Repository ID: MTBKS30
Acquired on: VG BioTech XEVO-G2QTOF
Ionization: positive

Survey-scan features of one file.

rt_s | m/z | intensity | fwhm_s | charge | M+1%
293 | 213.150 | 8.5e2 | 2 | - | -
293 | 109.101 | 7.7e2 | 3 | - | -
293 | 423.197 | 6.7e2 | 2 | - | -
293 | 235.170 | 1.3e3 | 3 | - | -
293 | 788.298 | 7.7e2 | 1 | 1 | 37
293 | 194.162 | 9.5e2 | 2 | - | -
293 | 810.342 | 9.4e2 | 1 | 1 | 37
294 | 504.280 | 1.9e3 | 3 | - | -
294 | 792.329 | 7.9e2 | 1 | - | -
294 | 792.342 | 7.8e2 | 2 | - | -
294 | 723.348 | 6.8e2 | 2 | - | -
294 | 487.274 | 6.7e2 | 3 | - | -
294 | 787.305 | 1.4e3 | 2 | 1 | 54
294 | 811.350 | 1.2e3 | 1 | - | -
294 | 609.288 | 8.1e2 | 1 | - | -
294 | 583.220 | 8.7e2 | 3 | 1 | 39
294 | 868.379 | 8.3e2 | 3 | - | -
295 | 421.244 | 7.9e2 | 1 | - | -
295 | 590.277 | 2.1e3 | 4 | 1 | 41
295 | 567.227 | 1.3e3 | 3 | - | -
295 | 469.255 | 8.7e2 | 3 | - | -
295 | 425.163 | 7.8e2 | 3 | - | -
295 | 548.212 | 6.5e2 | 1 | - | -
295 | 163.038 | 6.4e2 | 1 | - | -
295 | 407.295 | 1.1e3 | 1 | - | -
295 | 547.200 | 1.8e3 | 4 | - | -
295 | 585.238 | 1.3e3 | 3 | - | -
295 | 565.209 | 1.6e3 | 4 | 1 | 36
295 | 219.175 | 1.3e3 | 8 | - | -
295 | 811.343 | 7.9e2 | 1 | - | -
295 | 487.266 | 7.4e2 | 1 | - | -
295 | 203.181 | 6.9e2 | 2 | - | -
295 | 443.315 | 1.2e3 | 3 | - | -
295 | 609.288 | 9.1e2 | 2 | - | -
296 | 423.290 | 2.1e3 | 1 | - | -
296 | 327.230 | 1.9e3 | 1 | - | -
296 | 549.212 | 1.4e3 | 3 | - | -
296 | 989.490 | 1.1e3 | 2 | 1 | 51
296 | 607.281 | 7.7e2 | 1 | - | -
296 | 405.279 | 1.3e3 | 3 | - | -
296 | 329.247 | 1.0e3 | 5 | - | -
296 | 127.040 | 9.5e2 | 5 | - | -
296 | 439.193 | 7.5e2 | 2 | - | -
296 | 547.216 | 8.5e2 | 1 | - | -
296 | 457.204 | 6.7e2 | 1 | - | -
296 | 1193.552 | 8.7e2 | 2 | 1 | 100
296 | 309.222 | 8.1e2 | 2 | - | -
296 | 425.304 | 1.7e3 | 6 | - | -
296 | 449.230 | 8.4e2 | 4 | - | -
296 | 485.243 | 7.3e2 | 2 | - | -
296 | 827.439 | 6.3e2 | 3 | - | -
296 | 781.363 | 1.7e3 | 2 | - | -
296 | 163.040 | 1.2e3 | 3 | - | -
296 | 469.263 | 7.1e2 | 1 | - | -
296 | 440.255 | 7.0e2 | 1 | - | -
296 | 492.201 | 6.8e2 | 2 | - | -
296 | 311.238 | 6.6e2 | 2 | - | -
296 | 467.231 | 2.0e3 | 3 | 1 | 31
296 | 407.293 | 1.2e3 | 3 | - | -
296 | 187.062 | 6.5e2 | 2 | - | -
297 | 201.164 | 1.7e3 | 6 | - | -
297 | 636.299 | 1.3e3 | 1 | - | -
297 | 782.366 | 8.3e2 | 2 | - | -
297 | 177.057 | 6.3e2 | 4 | - | -
297 | 1194.565 | 6.3e2 | 1 | - | -
297 | 721.334 | 1.1e3 | 1 | - | -
297 | 451.246 | 7.5e2 | 2 | - | -
297 | 449.219 | 7.3e2 | 1 | - | -
297 | 314.138 | 1.5e3 | 2 | - | -
297 | 267.173 | 7.8e2 | 2 | - | -
297 | 549.225 | 6.5e2 | 1 | - | -
297 | 455.276 | 8.8e2 | 2 | - | -
297 | 459.214 | 9.1e2 | 1 | - | -
297 | 365.142 | 2.2e3 | 4 | - | -
298 | 531.204 | 6.6e2 | 4 | - | -
298 | 551.232 | 1.8e3 | 2 | - | -
298 | 637.306 | 1.1e3 | 1 | - | -
298 | 792.338 | 9.6e2 | 3 | - | -
298 | 203.178 | 8.2e2 | 2 | - | -
298 | 608.290 | 1.8e3 | 1 | - | -
298 | 378.659 | 9.4e2 | 1 | - | -
298 | 737.320 | 7.5e2 | 1 | - | -
298 | 793.342 | 6.3e2 | 3 | - | -
298 | 813.349 | 1.2e3 | 2 | - | -
298 | 736.320 | 7.7e2 | 2 | - | -
298 | 201.160 | 7.6e2 | 1 | - | -
298 | 637.293 | 6.7e2 | 1 | - | -
299 | 1128.554 | 6.5e2 | 2 | - | -
299 | 437.269 | 1.1e3 | 3 | 1 | 46
299 | 187.061 | 8.7e2 | 2 | - | -
299 | 553.241 | 8.5e2 | 1 | - | -
299 | 738.329 | 7.2e2 | 1 | - | -
299 | 453.265 | 6.2e2 | 1 | - | -
299 | 285.628 | 1.4e3 | 1 | - | -
299 | 405.277 | 1.0e3 | 1 | - | -
299 | 303.642 | 8.8e2 | 2 | - | -
299 | 1082.495 | 7.5e2 | 0 | - | -
299 | 588.269 | 6.4e2 | 1 | 1 | 34
299 | 737.332 | 2.0e3 | 3 | - | -
299 | 299.166 | 7.5e2 | 2 | - | -
